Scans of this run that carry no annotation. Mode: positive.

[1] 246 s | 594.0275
80.0539 88
87.0419 69
89.0591 673
102.0668 155
103.0764 28
117.0897 67
124.0803 167
131.0686 51
133.0856 1000
134.0901 47
146.0938 184
155.0969 229
168.1060 79
175.0952 67
177.1128 585
199.0928 43
199.1255 410
221.1378 444
243.1519 201
254.1066 48
254.1407 36
265.1617 74
287.1510 36
287.1708 33
309.1703 32
309.1931 37
343.1673 35
591.3296 50

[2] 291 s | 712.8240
87.0407 143
89.0583 723
90.0608 153
101.0580 78
102.0679 186
115.0752 155
117.0892 70
124.0801 473
131.0684 87
133.0847 1000
146.0920 284
155.0986 205
166.0883 113
168.1097 181
177.1122 577
188.1030 75
199.1297 70
215.1398 100
219.1236 89
221.1415 322
231.1193 104
243.1229 98
243.1503 103
254.1418 75
265.1664 111
300.8629 80
525.2805 79
589.2987 72

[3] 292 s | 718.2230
80.0549 120
87.0428 234
89.0587 608
90.0631 118
101.0611 137
102.0676 262
115.0735 303
124.0786 391
131.0692 110
133.0855 1000
134.0855 129
146.0929 373
155.1023 257
175.0949 152
177.1137 787
190.1169 198
199.1293 112
201.1112 114
212.1315 109
221.1422 360
232.1316 141
243.1520 341
265.1677 249
287.1837 137
301.1557 133
331.1908 122
415.2462 107
639.3536 180

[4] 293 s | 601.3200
80.0533 270
87.0427 94
89.0590 774
102.0668 310
113.0588 107
115.0750 119
124.0805 504
133.0857 907
142.0892 89
144.0766 184
146.0947 458
155.0978 313
160.0532 91
166.0893 106
177.1130 663
193.1103 124
199.1198 276
210.1137 117
219.1206 106
221.1413 240
243.1503 197
251.0791 99
254.1428 121
287.1697 91
301.1501 90
309.1878 87
599.2609 153
601.3160 1000

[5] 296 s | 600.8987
87.0426 188
89.0596 1000
102.0670 295
115.0778 118
124.0798 394
131.0869 90
133.0857 922
144.0768 152
146.0943 405
155.0988 428
166.0917 78
168.1056 100
177.1136 453
180.1010 84
188.0996 179
190.1213 78
199.1253 294
210.1153 139
221.1374 158
243.1525 171
265.1428 66
276.1545 112
289.1583 210
301.1557 171
303.9185 86
327.2021 71
599.2679 109
600.9006 233

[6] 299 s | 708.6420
80.0524 127
89.0591 1000
124.0799 625
131.0699 218
133.0840 956
134.0903 176
144.0748 123
146.0928 390
166.0905 102
177.1114 663
190.1210 267
199.1222 199
208.0948 95
219.1155 112
221.1090 93
221.1362 438
234.1507 172
253.1146 123
265.1648 100
301.1524 159
305.1648 102
340.2146 129
343.1362 110
398.6939 110
434.4486 100
588.9902 100
679.3305 108
701.9108 110

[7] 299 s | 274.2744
88.0749 54
98.9747 75
106.0927 56
123.0782 75
168.9893 40
176.1486 42
179.0133 112
184.1654 52
221.1103 56
232.0766 42
235.1319 110
245.1676 52
274.2765 1000

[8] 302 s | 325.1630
81.0706 106
98.9831 162
117.0862 55
123.1134 49
133.0837 46
135.0785 46
138.0209 39
145.1035 55
161.0957 39
174.9807 33
179.0271 58
205.1518 35
221.1393 69
224.1083 48
240.0844 48
243.1568 76
250.1859 40
265.1384 95
279.1520 42
291.2091 48
293.1050 30
294.8832 46
300.0157 44
301.0881 63
323.1508 144
325.1657 1000

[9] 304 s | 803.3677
89.0587 269
133.0850 597
135.0997 135
142.1324 132
144.0770 143
167.1260 281
170.0463 184
177.1151 202
180.0160 123
184.1557 600
188.1048 178
195.0436 135
201.1796 550
204.7700 108
221.1340 222
301.1469 111
336.1696 500
338.1658 140
353.1960 272
356.1484 129
488.1902 193
505.2120 1000
506.2093 345
507.2009 450
508.2068 111
706.6404 120
800.3515 132
803.3567 313

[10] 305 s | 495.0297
131.0468 52
133.0850 33
164.0654 30
169.0670 28
171.1372 108
173.0939 63
192.0860 30
218.0728 41
221.0587 148
234.0638 32
235.0694 49
236.0819 28
246.9254 327
247.9285 34
249.0552 80
261.0502 33
262.0602 180
304.9300 1000
305.9320 109
307.0637 29
308.0672 111
309.0704 49
349.1733 35
375.9562 31
388.9706 38
477.0185 559
478.0235 89
495.0331 77

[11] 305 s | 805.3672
89.0577 164
133.0849 250
146.0941 117
170.0486 473
171.0475 113
177.1127 292
184.1533 436
185.1593 193
190.1191 135
195.0401 106
201.1781 294
243.1497 206
311.1831 115
313.1754 122
319.1428 308
336.1730 456
353.1979 299
355.1918 257
361.1594 104
378.1806 124
490.1796 170
505.2120 1000
506.2130 190
507.2076 254
508.2010 106
509.2136 159
707.4223 102
803.3699 308

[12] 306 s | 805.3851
89.0574 124
133.0829 122
153.0180 104
167.1271 196
170.0484 398
177.1135 116
184.1547 340
195.0463 109
201.1778 124
226.1707 111
251.0743 102
253.1037 107
330.8110 109
336.1721 511
337.1692 122
338.1656 218
353.1956 484
354.1981 153
488.1964 111
490.1780 111
505.2133 1000
506.2090 209
507.2133 400
508.2070 147
509.2024 107
587.3326 109
803.3558 122
805.3755 247

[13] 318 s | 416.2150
83.0509 18
91.0543 10
103.0508 28
104.9383 10
107.0829 24
119.0845 1000
120.0883 126
133.0811 17
135.0796 167
136.0818 41
147.0703 12
281.1363 17
391.1488 23

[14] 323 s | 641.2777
80.0539 107
89.0584 262
102.0659 185
117.0673 72
124.0809 136
133.0848 60
171.1344 115
177.1120 146
190.1193 113
191.1908 60
192.9486 60
199.1474 254
200.1546 76
243.1555 52
278.1866 54
283.9623 54
293.9017 52
345.2181 99
367.8649 60
381.6860 53
435.2177 58
519.2515 53
521.2383 106
579.2721 103
581.2525 280
582.2621 99
639.3019 328
641.2768 1000

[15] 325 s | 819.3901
89.0557 104
102.0665 202
159.1578 107
170.0475 244
171.0466 149
184.1578 375
201.1825 199
221.1355 98
226.1809 140
294.1459 116
319.1423 256
334.7035 122
336.1673 589
337.1653 226
338.1648 190
339.1640 158
353.1986 518
355.1933 208
381.2455 98
505.2096 1000
505.4696 98
506.2177 298
507.2057 479
508.2101 182
509.2170 155
711.0867 101
716.5648 98
817.4003 244

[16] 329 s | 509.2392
76.9936 89
89.0633 89
115.0050 94
124.0735 66
125.0347 68
133.0797 114
157.0862 104
170.0548 104
173.0943 63
184.0741 76
199.1267 91
221.1339 94
251.1726 63
298.2381 78
304.1850 89
307.1909 73
369.2295 144
409.1606 91
418.1434 63
429.2425 84
437.1899 68
444.1511 101
451.2538 78
467.2498 71
469.1517 71
507.2263 101
507.3423 66
509.2351 1000

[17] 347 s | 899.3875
89.0538 91
113.0649 89
134.0862 68
166.0622 61
167.0843 73
193.1049 84
237.1370 100
253.1606 64
277.1985 123
385.1511 66
386.1801 68
559.2977 64
575.6097 84
578.6870 84
599.2802 116
608.9841 66
693.9008 73
698.9423 71
779.3475 75
839.3741 137
840.3856 173
855.7346 89
895.4320 64
896.3774 71
897.4196 253
897.5559 71
897.6066 82
899.3945 1000

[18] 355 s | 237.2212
81.0689 76
84.0876 55
94.0724 112
97.0655 139
101.0990 103
123.1101 70
149.1301 118
163.1504 121
167.0796 73
196.0471 85
219.2072 176
231.0813 100
237.2227 1000

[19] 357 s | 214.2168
83.0437 77
88.0747 47
116.1021 54
154.9591 54
214.2144 1000

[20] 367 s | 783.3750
80.0510 122
89.0588 221
102.0602 104
133.0873 239
159.1138 93
177.1130 298
190.1290 138
199.1476 146
232.1298 96
272.8190 125
289.2311 96
308.8669 120
309.2792 452
310.2834 133
362.1935 125
363.2133 125
396.9973 170
541.3101 96
543.2906 162
672.3568 101
701.4463 136
723.3581 221
779.3943 247
780.9696 96
781.3480 192
781.4012 553
781.4511 229
783.3836 1000

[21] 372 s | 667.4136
85.0988 157
87.0425 177
89.0585 403
102.0667 174
121.0644 144
133.0853 471
144.0750 129
165.0892 213
166.0917 157
175.0944 134
177.1116 366
199.1292 166
211.1214 113
247.2045 107
265.1547 107
276.1548 130
291.2274 200
333.2233 147
353.2137 113
407.2028 204
451.2278 129
495.2558 160
659.7499 221
661.3995 126
662.0748 144
665.4225 431
665.7548 417
667.4053 1000

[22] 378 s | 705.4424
85.0992 43
87.0441 40
89.0595 273
102.0677 40
121.0664 60
124.0791 40
131.0690 42
133.0857 319
144.0782 40
155.0974 50
165.0891 71
175.0974 44
177.1128 219
199.1229 77
210.1203 45
221.1380 155
243.1481 77
247.2042 141
265.1632 73
287.1795 42
291.2339 139
407.2054 48
495.2567 41
694.4337 150
694.9326 75
695.4318 50
702.9474 1000
703.4456 663

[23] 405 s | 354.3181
75.0216 112
77.0032 86
92.0686 75
93.0319 80
95.0168 112
99.0602 92
111.0611 86
113.0788 186
117.0734 75
148.0779 46
150.0872 97
153.0902 80
171.0973 89
173.0970 63
174.0901 95
213.1053 69
230.1364 83
284.9976 92
291.2030 95
313.2973 95
314.2911 112
331.3043 1000
332.3036 195
333.3137 66
349.3132 57
350.3115 60
352.2739 52
354.3208 278

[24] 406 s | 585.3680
87.0414 46
89.0583 233
133.0884 122
161.1309 56
166.0908 115
177.1136 229
199.1204 47
210.0788 44
210.1228 68
232.1327 108
283.2708 48
295.6923 42
309.2787 49
462.2935 46
471.2946 42
483.2708 119
483.7985 42
494.3095 55
522.3141 147
523.3049 55
574.3748 103
575.3813 88
582.3303 382
582.8207 73
582.8936 156
583.3330 142
583.3929 227
585.3760 1000

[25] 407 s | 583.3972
89.0586 161
109.0993 36
110.1065 30
133.0848 113
134.0882 29
147.1153 38
149.1336 31
163.1457 34
177.1114 80
211.1165 30
232.1303 36
279.2115 37
283.2628 32
287.1739 31
377.2127 38
386.0087 32
401.2659 129
461.2904 117
462.3059 43
481.2652 34
521.3106 152
522.3120 55
523.3054 47
574.3799 73
574.8826 47
581.2391 36
581.3288 1000
583.3959 114

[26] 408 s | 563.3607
85.0999 31
89.0590 142
118.0879 29
121.0630 29
133.0849 129
137.0618 26
144.0787 39
146.0945 69
161.1166 28
177.1118 49
189.1645 37
232.1294 60
243.1451 29
254.1446 69
265.2501 26
271.2673 43
279.2090 40
298.1785 25
377.2109 31
461.7632 32
552.3669 95
552.8860 40
553.8730 30
560.4207 30
560.8785 83
561.3423 47
561.3920 101
563.3600 1000

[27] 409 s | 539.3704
89.0589 1000
102.0666 148
117.0887 100
133.0853 677
155.0982 112
177.1125 249
188.1029 199
189.1352 134
199.0909 93
199.1257 206
210.1058 134
232.1091 103
232.1338 268
265.1600 201
279.2096 156
283.1763 115
287.1544 132
298.1675 96
323.2247 108
439.2490 105
439.7608 179
507.2783 96
518.3293 105
530.3467 411
530.8605 483
533.3389 103
536.3996 100
539.3651 211

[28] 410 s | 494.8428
89.0589 1000
97.0989 193
117.0900 161
124.0798 149
125.1345 135
133.0858 733
137.1342 128
144.0772 326
166.0901 305
177.1133 610
188.1050 382
199.1240 230
210.1184 433
232.1306 237
254.1451 203
279.2104 132
320.3303 121
375.2509 303
377.2165 153
395.2332 710
395.7297 275
435.2719 635
483.8472 154
486.3319 533
486.8339 577
487.3340 156
493.3112 244
494.8409 382

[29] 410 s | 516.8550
89.0589 1000
117.0887 260
133.0838 632
144.0778 200
166.0892 297
175.1292 173
177.1088 538
186.1234 335
188.1030 551
210.1194 192
221.1411 200
227.2343 192
232.1297 457
257.1911 176
276.1560 311
315.2848 249
377.2175 284
406.2487 462
414.7645 181
417.2448 381
417.7541 200
481.2577 162
505.8683 295
506.3552 268
508.3392 805
508.8423 286
509.3431 208
516.8561 665

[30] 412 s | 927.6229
89.0607 26
133.0875 40
177.1129 21
309.2848 24
310.2872 27
505.3333 16
565.3443 18
625.3878 26
626.3796 18
627.3781 21
685.3883 30
745.4102 28
805.4351 16
806.4682 17
839.5801 24
865.4578 47
866.4603 18
868.5848 15
923.4942 40
923.6025 17
923.6717 113
924.0763 17
924.4397 15
924.5139 44
924.6164 17
924.6735 38
925.4765 274
927.6232 1000

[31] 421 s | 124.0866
123.0921 130
124.0382 130
124.0862 1000
124.2597 55

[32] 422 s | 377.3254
85.1005 157
89.0608 295
90.0602 154
95.0844 62
107.0672 87
133.0848 404
134.0868 57
151.0964 62
166.0857 54
167.1275 43
168.9446 81
174.1060 70
177.1027 46
195.1248 444
196.1257 111
200.1307 65
210.1626 57
236.0639 68
255.2360 179
264.9255 62
271.2715 62
300.0689 49
300.2249 54
315.2889 57
341.2691 57
357.2827 119
377.3286 1000

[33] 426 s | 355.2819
75.0241 10
77.0046 12
95.0212 10
97.0436 8
99.0609 10
105.0752 16
117.0712 12
121.0554 9
131.0872 14
135.0444 12
135.0818 16
149.1333 9
165.0885 8
211.1665 8
223.1673 10
227.1253 10
242.9652 9
247.2089 10
254.2885 11
281.2161 8
313.2937 26
314.2969 18
319.2044 8
331.3026 144
332.3066 29
338.3397 13
352.3350 10
355.2823 1000

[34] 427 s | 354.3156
77.0057 312
89.0440 127
95.0154 131
97.0945 131
117.0724 86
168.0394 95
200.8587 95
210.9784 91
218.1225 113
253.2295 145
276.2890 122
298.2200 113
314.2943 72
331.0880 113
331.3020 1000
332.2964 317
336.2966 118
349.3229 104
354.3197 937

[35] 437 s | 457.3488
83.0847 29
90.0608 47
165.0946 31
170.0473 29
175.1451 35
193.0499 29
205.1003 35
216.0355 49
239.1450 29
263.1347 26
269.2277 31
284.2839 47
285.1892 26
302.0417 47
334.7957 37
384.9310 26
400.2979 29
441.0131 26
447.7745 26
455.3021 110
457.3503 1000

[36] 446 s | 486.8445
85.0995 182
89.0585 767
112.1190 126
117.0904 102
133.0853 1000
156.1049 107
166.0904 228
177.1121 340
188.1021 153
197.1084 158
210.1136 192
218.1464 99
232.1302 301
261.1307 146
276.1605 180
283.2618 119
298.1658 204
309.1972 102
315.2349 158
359.2690 129
362.7197 109
373.2172 245
373.7110 223
377.2141 99
478.3293 374
478.8620 97
479.3322 112
485.3403 143

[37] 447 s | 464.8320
89.0588 1000
99.1188 135
113.1260 217
127.1465 246
133.0842 865
144.0741 176
155.1016 369
166.0883 492
175.0933 238
177.1105 414
188.1043 209
199.1320 238
210.1189 229
232.1288 303
276.1521 127
283.2600 283
351.1997 889
351.7148 180
352.2047 176
355.0661 139
407.3699 143
451.3706 123
456.3161 631
456.8196 221
457.3194 242
460.9319 148

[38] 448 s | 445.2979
85.0994 72
89.0582 263
95.0867 36
102.0514 35
121.0974 31
124.0809 32
133.0854 318
144.0803 42
146.0933 34
155.0976 93
166.0871 28
171.0102 27
175.0975 71
177.1125 181
188.1009 30
211.2442 43
221.1360 51
283.1734 28
283.2604 38
293.2245 33
299.2935 28
329.1811 32
397.2503 33
435.3198 28
437.2439 41
443.2980 41
443.3330 38
445.2947 1000

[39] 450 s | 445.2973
95.0827 40
98.9821 49
107.0840 49
124.0776 60
133.0820 58
137.1326 60
154.1659 78
156.1842 35
167.0742 84
199.1240 78
242.8250 64
243.1533 91
307.1677 62
323.2538 67
333.1819 55
337.2907 55
356.2217 35
390.0563 35
399.2310 60
399.2563 53
421.2171 47
427.3594 49
437.2306 58
443.2989 55
443.3245 86
443.7969 35
445.2958 1000

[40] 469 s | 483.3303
87.0418 71
89.0592 55
115.1530 100
129.0667 50
133.0836 71
146.0589 66
147.1085 84
150.0540 46
161.0374 59
162.9039 80
177.1162 93
226.0498 43
226.2573 50
300.9528 84
303.7172 66
319.7524 96
325.2870 39
385.0374 48
387.0256 87
388.0133 55
407.2962 48
481.3497 330
481.5568 68
483.3306 1000

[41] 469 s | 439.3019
99.9912 74
100.9881 83
107.0842 119
124.0801 80
137.1192 83
147.1177 54
165.1614 61
167.0716 99
214.0850 77
233.1724 83
247.2477 109
267.0938 67
267.1673 90
320.2873 93
325.2451 74
337.1906 70
437.2126 263
437.2733 138
437.3199 343
439.3050 1000

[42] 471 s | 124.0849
96.0848 40
124.0856 1000

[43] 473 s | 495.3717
85.1030 482
87.0430 1000
89.0593 759
98.9844 574
99.1180 408
118.0986 648
133.0876 426
135.0850 352
151.0942 556
155.1008 333
157.1219 889
177.1055 537
221.1372 611
254.2066 778
257.2385 445
275.1303 648
283.1253 574
283.2241 482
284.7874 370
287.2452 352
312.9544 667
313.1357 741
313.2733 445
393.7270 389
415.0776 426
437.2351 463
489.8905 370
493.2176 704

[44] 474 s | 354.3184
78.0029 75
89.0408 91
93.0380 72
95.0140 186
99.0610 98
117.0733 205
120.0522 68
121.0993 91
123.1165 98
147.0823 75
173.1342 72
179.1746 85
185.1323 88
189.1232 98
195.1763 68
295.2823 205
310.3074 65
313.2893 270
314.3000 104
331.1519 147
331.3055 1000
332.3057 430
333.3143 107
335.2946 111
338.3372 88
349.3127 91
354.3196 697

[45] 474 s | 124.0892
78.0311 18
83.0594 36
108.0600 19
124.0856 1000

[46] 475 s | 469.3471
95.0863 59
162.9119 82
168.0412 36
177.1326 42
267.2704 69
289.3012 67
291.2626 38
311.2971 40
321.3335 50
394.3206 42
409.9005 55
427.1982 46
466.3195 111
466.3795 82
466.5223 92
467.2419 40
467.3333 69
467.3670 65
467.5298 34
469.3521 1000

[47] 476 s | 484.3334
85.1007 97
111.1143 88
132.0563 79
150.1101 62
155.1823 79
166.0880 94
169.1933 59
177.1144 62
185.1362 82
215.1289 50
258.2572 50
259.1060 76
267.2719 138
272.1983 173
289.1544 62
301.2556 62
311.2946 1000
312.3001 246
313.2867 62
314.2367 88
335.3040 67
362.3183 73
377.2120 235
389.3240 76
441.2756 53
443.3118 85
458.2528 53
481.4506 53

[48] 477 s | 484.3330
82.0629 35
85.1010 38
89.0586 116
97.0994 45
123.1190 79
133.0833 38
133.1028 45
135.1013 40
144.0763 39
155.1022 65
210.1181 34
221.1423 73
232.1234 59
266.2432 53
267.2680 181
272.6989 82
279.1215 39
283.1899 39
301.2153 44
311.1638 38
311.2919 1000
312.2965 263
333.1843 44
351.1972 74
377.2169 40
413.2292 43
422.2543 45
481.2738 62

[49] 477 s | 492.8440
80.0570 58
87.0424 115
89.0567 173
99.1129 47
109.1014 41
117.0919 66
133.0870 289
154.9992 41
177.1107 285
199.1003 49
199.1284 105
201.1145 53
243.0327 41
243.1489 76
283.2878 63
297.2752 52
301.7289 44
309.1912 83
311.2928 1000
312.2984 178
362.2191 52
377.2122 45
400.3294 41
409.1888 49
467.1958 41
471.8406 44
483.2858 45
484.3338 76

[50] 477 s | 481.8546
83.0805 65
85.0666 77
89.0589 46
97.1018 46
129.0854 56
133.0858 147
188.1023 56
205.1521 67
207.0265 46
214.1551 69
221.1421 155
254.1382 42
264.2609 40
302.1182 38
311.2942 1000
312.2921 193
314.3067 44
333.1858 97
359.3359 61
417.3485 61
421.2809 105
423.3662 52
437.2330 44
441.2850 54
463.4087 131
465.3797 60
479.3229 42
480.3383 46

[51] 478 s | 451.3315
87.0496 60
89.0593 381
95.0822 60
98.9786 121
107.0683 81
110.1052 53
123.1188 125
133.0853 271
146.0938 67
175.1004 67
176.1107 104
177.1085 51
183.1724 102
187.0336 93
198.0430 67
221.1371 153
249.2597 118
264.2694 53
267.2708 70
269.0247 91
309.1885 137
310.2036 74
311.2965 1000
312.2975 176
413.3497 60
431.2761 74
434.4003 56
448.2650 58

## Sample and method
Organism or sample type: Homo sapiens
Instrument: maXis
Study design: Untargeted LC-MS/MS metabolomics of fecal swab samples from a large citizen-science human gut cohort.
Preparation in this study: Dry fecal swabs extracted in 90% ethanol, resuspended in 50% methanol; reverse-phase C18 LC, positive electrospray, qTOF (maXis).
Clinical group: unhealthy (not otherwise specified)
Extract: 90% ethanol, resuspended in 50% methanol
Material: feces
Title: AmericanGut3K dataset
MassIVE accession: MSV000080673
